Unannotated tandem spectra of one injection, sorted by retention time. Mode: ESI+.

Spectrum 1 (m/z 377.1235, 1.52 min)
69.034 57
83.050 95
95.013 18
111.044 97
113.024 41
139.039 23
143.085 18
145.101 23
157.101 22
159.080 19
163.075 18
173.096 20
175.075 24
175.112 36
179.070 100
183.080 17
185.096 21
187.075 55
189.091 57
201.091 26
203.070 27
211.111 19
219.101 36
229.122 17
239.107 20
253.122 22
281.117 18
331.117 20

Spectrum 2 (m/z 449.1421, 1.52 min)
63.932 35
317.099 19
373.125 15
403.135 5
431.131 89
432.133 10
449.141 100

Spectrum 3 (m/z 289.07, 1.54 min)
123.044 100
139.039 29
145.029 4
151.039 5
163.039 41
187.039 6
205.050 8
245.045 4

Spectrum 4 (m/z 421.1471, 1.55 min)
61.011 8
64.075 18
194.974 6
222.969 6
223.976 9
237.956 7
239.971 6
254.977 37
282.972 7
283.980 100
301.989 6
314.994 12
343.997 19
421.147 55

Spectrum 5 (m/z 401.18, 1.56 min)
97.065 76
121.101 40
159.081 39
161.096 36
163.075 48
169.101 42
187.112 36
189.091 41
197.096 69
199.112 42
201.091 37
213.091 58
215.106 73
227.143 45
241.122 50
243.101 47
255.138 74
257.117 40
257.154 55
259.132 59
273.148 49
283.132 53
285.149 35
301.143 100
303.123 43
303.159 48
329.138 65
347.148 52

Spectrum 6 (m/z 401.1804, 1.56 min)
97.065 79
109.065 46
121.065 44
121.101 55
149.096 48
159.080 52
161.096 47
163.075 47
173.096 46
191.070 51
197.096 76
199.075 48
199.112 48
201.091 43
213.091 55
215.106 64
227.143 52
241.122 55
255.137 76
257.153 58
259.132 70
273.148 58
283.133 72
285.148 48
301.143 100
303.159 47
329.138 70
347.148 55

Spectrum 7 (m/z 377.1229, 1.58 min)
69.034 100
83.050 88
95.013 25
109.065 23
111.044 89
113.024 48
137.060 35
145.101 24
151.075 27
161.060 22
163.075 25
173.096 21
175.075 27
179.070 45
183.080 20
187.075 35
189.091 40
199.074 22
201.090 33
203.070 31
211.112 22
213.127 23
223.111 22
229.122 21
239.107 20
241.121 21
319.135 21
331.117 24

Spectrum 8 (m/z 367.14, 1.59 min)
64.888 2
65.907 2
101.893 2
117.071 2
155.069 2
198.099 2
206.090 2
251.088 3
252.093 3
256.145 2
266.184 15
267.188 2
308.193 4
367.136 100

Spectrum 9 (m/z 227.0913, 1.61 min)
55.018 5
73.029 40
123.044 8
140.047 41
149.060 4
155.070 35
167.070 22
177.055 4
181.049 100
182.053 6
209.081 14

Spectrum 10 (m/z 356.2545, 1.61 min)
85.065 12
96.081 7
113.060 9
114.092 100
131.118 11
190.122 5
208.133 21
227.175 13
244.202 5

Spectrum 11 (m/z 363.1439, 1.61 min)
95.049 20
109.065 25
111.044 18
137.059 24
147.080 18
159.080 19
161.059 17
163.075 29
175.075 20
185.096 17
187.075 19
187.112 20
203.070 18
211.111 23
213.091 26
215.106 28
225.128 20
231.102 23
253.122 39
255.138 25
271.132 30
273.148 18
281.117 21
299.127 50
317.139 28
327.123 24
345.134 39
363.144 100

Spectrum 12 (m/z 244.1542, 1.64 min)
85.065 71
113.060 44
114.091 100
132.102 17

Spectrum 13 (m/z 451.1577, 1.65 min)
137.059 3
153.019 3
231.099 4
299.091 3
327.156 3
345.165 2
389.156 9
407.169 18
451.157 100

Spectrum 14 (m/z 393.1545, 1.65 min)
59.050 40
69.034 50
99.044 65
109.065 67
111.045 39
113.060 44
125.060 61
137.059 45
147.080 44
161.096 41
163.075 64
165.054 41
173.096 39
175.075 49
187.076 45
189.090 71
191.070 63
199.075 51
201.091 40
203.070 74
213.090 52
217.086 100
227.107 58
229.086 52
251.106 39
255.102 81
269.117 69
297.111 53

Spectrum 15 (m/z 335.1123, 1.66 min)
59.050 76
69.034 60
83.050 91
95.050 45
109.065 53
111.044 62
121.065 92
123.044 48
135.044 100
147.044 45
153.055 82
159.080 62
161.060 76
161.096 52
163.039 52
165.055 88
183.081 43
185.097 56
187.076 53
189.054 54
189.091 46
201.091 51
205.086 70
211.075 49
213.091 45
229.086 95
257.081 53
275.092 50

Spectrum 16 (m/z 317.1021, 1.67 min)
68.998 24
69.034 31
83.050 33
109.065 25
123.044 23
135.044 25
137.060 31
145.065 26
147.044 28
151.039 21
153.018 21
157.101 37
159.117 34
161.060 58
163.039 25
165.055 31
177.055 23
185.096 100
187.112 26
197.096 20
203.106 32
213.091 38
215.034 27
225.091 25
229.086 31
243.101 22
257.082 34
271.096 24

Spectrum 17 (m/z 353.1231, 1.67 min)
83.049 20
109.065 34
111.044 61
121.065 24
123.044 50
125.059 24
135.044 45
137.060 31
151.039 27
153.055 34
163.039 27
163.075 21
165.055 46
171.065 34
173.096 22
179.034 23
187.075 24
189.055 22
191.070 21
191.107 40
201.091 50
209.081 23
219.101 60
229.086 100
247.097 47
257.081 29
275.091 54
293.102 74

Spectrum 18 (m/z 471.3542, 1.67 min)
96.081 23
113.107 8
114.091 100
123.044 6
132.102 15
137.060 15
151.075 10
177.055 12
209.165 45
226.191 9
227.175 62
228.159 77
229.163 5
245.186 55
246.189 4
322.249 33
340.259 30
341.243 44
342.247 5
358.270 60
359.272 8
435.331 5
453.343 36
454.329 14
471.354 56

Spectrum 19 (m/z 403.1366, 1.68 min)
65.028 1
68.973 1
123.988 1
127.039 2
151.075 2
153.018 21
177.089 2
233.079 2
235.874 1
293.074 1
359.110 14
403.136 100

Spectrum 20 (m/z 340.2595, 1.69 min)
64.895 5
69.070 15
79.055 5
96.081 78
113.107 33
114.091 85
115.075 5
209.165 100
210.168 5
226.191 12
227.175 48
228.159 10
322.249 29
340.259 65

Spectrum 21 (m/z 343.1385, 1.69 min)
59.050 37
69.034 37
109.065 69
111.044 45
119.049 38
121.065 44
133.065 52
137.060 37
145.065 82
145.101 53
147.044 48
157.101 62
159.080 45
161.060 100
173.096 89
175.075 72
175.111 43
177.091 42
177.127 37
179.106 90
185.096 41
187.075 39
191.107 44
201.091 86
203.107 52
219.101 48
229.086 41
247.096 58

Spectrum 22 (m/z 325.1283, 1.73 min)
95.049 5
105.070 4
111.044 4
121.065 7
133.101 4
137.060 5
139.075 5
145.101 6
151.076 7
157.101 10
159.081 5
161.060 4
163.112 6
167.070 5
173.096 13
175.075 10
175.112 5
177.091 12
179.107 100
180.110 9
191.107 19
201.091 14
203.107 5
205.086 11
219.102 11
229.085 5
233.117 5
325.127 5

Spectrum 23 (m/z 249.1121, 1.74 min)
129.070 23
131.085 34
133.101 5
141.070 8
143.085 10
145.065 8
157.065 17
159.080 78
161.060 5
161.095 27
169.076 4
170.073 9
171.080 17
173.060 4
175.075 11
187.075 51
188.925 5
189.091 31
198.067 5
199.075 9
203.071 4
204.078 35
216.077 11
218.094 4
221.118 8
231.101 24
234.088 5
249.112 100

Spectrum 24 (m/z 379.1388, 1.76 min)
69.034 57
95.013 20
97.029 20
109.065 16
113.024 51
113.060 100
137.059 18
145.065 17
145.101 39
147.081 17
149.096 20
151.075 17
161.060 16
163.075 24
173.096 36
175.076 22
177.090 16
183.081 19
187.075 18
189.090 15
201.091 45
203.070 34
203.107 19
215.143 20
229.086 18
241.121 17
243.137 30
333.133 43

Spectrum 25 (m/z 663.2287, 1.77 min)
63.967 6
107.049 9
123.044 29
137.060 65
139.039 4
147.044 17
165.054 13
167.070 5
177.054 100
178.058 5
179.070 12
189.055 6
193.086 4
195.101 5
207.065 6
211.096 34
331.117 8

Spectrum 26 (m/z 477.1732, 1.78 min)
205.047 100
206.051 5
250.081 19
459.294 7
477.174 9

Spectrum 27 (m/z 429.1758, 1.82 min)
59.050 38
185.060 26
187.075 27
189.091 99
199.112 17
201.091 21
203.070 47
205.087 16
217.086 10
227.107 16
229.087 17
231.102 16
237.091 23
241.086 16
243.102 23
245.118 10
251.107 22
255.102 43
269.118 20
279.101 25
283.096 15
287.127 10
297.112 23
299.091 10
315.124 18
331.118 31
347.149 16
349.128 100

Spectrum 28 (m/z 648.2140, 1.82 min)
97.029 100
153.018 56
153.054 10
181.086 4
183.029 28
185.081 29
193.049 6
221.045 13
249.040 9
263.091 12

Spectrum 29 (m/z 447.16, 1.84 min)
189.052 49
205.047 7
235.058 6
250.081 100
251.084 7
447.162 13

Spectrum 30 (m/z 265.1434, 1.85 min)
69.070 4
119.086 8
139.075 14
147.080 7
151.075 20
151.112 4
165.091 23
169.086 5
177.091 34
179.107 100
180.114 15
193.122 14
195.102 22
207.138 11
219.138 11

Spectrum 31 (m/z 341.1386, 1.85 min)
114.091 19
137.060 100
157.065 9
174.067 11
175.075 17
187.075 57
189.091 29
209.165 9
217.086 30
231.081 15
239.069 11
247.075 11
248.083 11
251.106 10
259.075 11
263.107 30
265.086 8
270.089 13
271.096 21
276.078 13
279.101 28
283.097 10
291.101 51
292.107 8
293.081 10
296.104 25
308.104 10
323.128 15

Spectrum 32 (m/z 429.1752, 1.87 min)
59.050 65
85.029 49
95.049 23
97.065 20
109.065 17
111.044 25
123.044 29
125.023 16
125.059 21
129.054 30
135.080 17
137.060 79
143.034 21
151.075 57
155.070 25
165.054 17
169.086 61
179.070 25
183.065 19
187.075 45
191.070 18
193.086 13
197.081 16
205.086 14
207.065 26
211.096 22
239.091 100
333.133 15

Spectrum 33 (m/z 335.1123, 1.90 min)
59.050 50
69.070 10
97.065 15
109.065 14
125.060 10
131.086 11
137.060 14
143.086 24
147.044 16
159.080 16
165.055 11
169.065 74
171.080 33
171.117 15
175.039 12
187.075 20
187.111 10
197.060 12
197.096 14
199.112 39
215.070 32
215.105 13
225.091 16
227.106 16
243.101 100
253.086 10
255.101 12
271.096 17

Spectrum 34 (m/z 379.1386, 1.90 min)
59.050 23
69.034 28
95.013 35
95.050 19
97.065 19
109.065 49
113.023 100
137.060 42
145.065 85
155.070 26
157.101 21
161.059 35
161.096 19
163.075 50
173.060 19
173.096 21
175.111 18
185.096 30
189.054 17
201.090 45
203.106 22
213.091 22
213.126 20
229.086 39
241.122 28
269.117 42
297.112 22
315.122 35

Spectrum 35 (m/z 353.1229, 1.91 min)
81.070 35
85.065 22
95.049 26
97.065 12
109.065 100
111.044 13
123.044 29
125.060 18
127.075 58
135.044 14
137.060 79
149.059 12
151.039 11
153.054 47
155.070 83
163.039 15
177.054 14
181.049 17
199.059 16
199.112 12
215.107 14
225.090 9
227.106 19
243.101 16
245.117 14
253.086 10
271.096 9
271.131 9

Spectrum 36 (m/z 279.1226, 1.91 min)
81.070 17
85.065 10
91.055 7
95.049 19
97.065 9
107.049 8
109.065 79
111.044 10
123.044 39
125.060 47
127.075 34
137.060 75
149.023 6
151.039 8
153.018 16
155.070 100
159.117 7
165.055 11
173.096 7
175.075 4
187.112 10
205.122 7
215.107 10
233.117 20
251.128 5
261.112 11
279.123 6

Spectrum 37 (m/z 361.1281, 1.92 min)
69.034 36
81.070 31
95.050 39
109.065 73
113.024 35
123.044 35
133.065 40
137.060 75
145.065 76
147.081 40
155.070 39
161.060 51
163.075 100
173.097 32
175.075 50
185.096 30
189.055 42
189.091 34
201.091 42
211.075 36
223.112 30
225.128 30
227.106 32
241.122 42
251.107 38
269.118 51
297.112 31
301.107 44

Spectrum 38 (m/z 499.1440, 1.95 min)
81.034 6
97.029 6
123.044 12
127.039 7
153.018 100
153.054 5
154.022 5
163.039 30
167.070 9
169.049 6
171.029 7
184.073 4
185.080 8

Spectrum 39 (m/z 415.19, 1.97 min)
114.091 32
185.059 50
186.063 61
188.078 21
190.094 24
203.070 45
204.073 62
214.094 29
236.115 60
238.094 27
238.131 27
240.110 35
242.089 32
254.125 62
256.105 37
263.106 22
264.109 100
265.116 25
266.125 54
281.116 26
282.120 98
283.124 29
284.100 31
292.102 30
300.130 22
310.115 48
314.146 29
324.131 28

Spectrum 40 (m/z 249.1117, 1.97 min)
128.062 6
129.070 24
131.085 34
133.065 6
141.070 6
143.085 10
144.057 7
145.065 8
157.065 17
159.080 73
161.096 25
169.076 7
170.072 8
171.080 16
173.060 6
187.075 55
188.080 5
189.091 28
198.067 5
199.075 10
203.070 6
204.078 33
205.084 6
216.078 12
218.094 6
221.116 6
231.101 23
249.112 100

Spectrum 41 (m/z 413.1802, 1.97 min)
185.060 88
186.063 22
187.075 34
189.091 33
203.070 100
211.112 24
213.091 34
215.070 21
235.112 58
236.115 23
237.091 21
237.127 35
239.106 36
241.086 45
253.122 60
254.126 26
255.101 36
255.137 25
263.106 97
264.110 33
265.122 60
271.132 22
281.117 95
282.121 45
283.096 26
291.098 29
309.112 43
323.128 21

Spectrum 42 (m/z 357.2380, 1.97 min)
85.065 21
96.081 8
113.060 14
114.091 100
132.102 11
190.122 6
208.133 18
227.175 7
228.159 22
245.186 7

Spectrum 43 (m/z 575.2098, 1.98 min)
242.937 1
276.004 2
298.271 1
397.126 9
443.165 10
529.165 2
560.186 7
575.210 100

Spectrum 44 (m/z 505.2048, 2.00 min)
205.047 100
206.050 6
217.084 5
293.099 14
307.115 12
505.205 17

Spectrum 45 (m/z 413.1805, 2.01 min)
59.050 22
114.092 26
185.059 77
187.076 27
189.091 46
203.071 71
213.091 31
227.107 21
235.112 62
237.091 22
237.127 32
239.106 39
241.086 41
251.070 22
253.122 51
255.102 35
257.117 21
263.107 81
265.122 55
269.081 19
281.117 100
283.096 37
283.132 23
291.099 37
299.128 32
309.112 36
313.143 27
323.129 22

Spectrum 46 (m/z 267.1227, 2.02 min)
129.070 6
131.085 23
149.097 8
153.018 8
157.065 6
159.080 54
161.096 25
163.112 7
171.081 6
173.060 6
175.075 4
187.076 48
188.081 5
189.091 20
204.078 21
216.078 6
219.101 7
221.116 5
231.101 16
249.112 100

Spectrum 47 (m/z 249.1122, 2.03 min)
63.913 9
128.062 6
129.070 22
131.086 36
143.086 10
144.057 8
145.065 8
157.065 17
159.081 82
161.096 25
169.076 8
170.072 7
171.080 19
173.060 7
187.075 52
189.091 29
190.062 5
198.068 5
199.075 9
203.070 5
204.078 38
205.085 7
216.078 11
219.101 6
221.117 8
231.102 26
234.088 6
249.112 100

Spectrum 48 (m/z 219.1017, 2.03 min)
129.070 16
131.086 29
141.070 20
144.057 6
157.065 21
158.073 8
159.081 37
169.065 14
170.073 6
174.068 45
175.075 11
186.068 14
187.075 10
189.091 100
190.095 9
191.107 6
201.091 40
219.102 45

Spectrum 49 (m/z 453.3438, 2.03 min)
83.086 4
96.081 10
100.112 73
113.108 5
114.092 27
123.044 8
127.087 4
128.071 5
137.060 5
139.086 6
151.039 7
151.075 5
153.018 5
182.154 14
209.165 100
210.149 73
211.152 6
226.191 28
227.175 10
228.160 14
322.249 10
326.280 17
336.228 15
435.333 17
453.344 53

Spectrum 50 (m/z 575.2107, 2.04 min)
158.153 3
227.918 3
260.062 3
397.126 16
461.811 4
498.011 4
575.210 100

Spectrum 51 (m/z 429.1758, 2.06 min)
59.050 81
85.065 17
189.091 36
203.070 24
205.086 15
213.091 13
217.086 23
227.071 13
229.086 14
243.101 16
245.080 21
251.107 23
253.123 21
255.101 16
263.089 23
269.117 34
271.097 14
279.102 31
297.112 100
299.128 17
307.096 21
315.122 28
317.102 51
325.107 22
329.138 27
333.134 15
335.111 16
343.119 16

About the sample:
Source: Euphorbiaceae
Instrument: Q-Exactive Plus
Preparation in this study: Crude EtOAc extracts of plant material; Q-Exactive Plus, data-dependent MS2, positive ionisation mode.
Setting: New Caledonia
Material: plant crude extract
Method: Q-Exactive Plus, ddMS2, positive mode
Extract: ethyl acetate
Data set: New Caledonian Euphorbiaceae part1
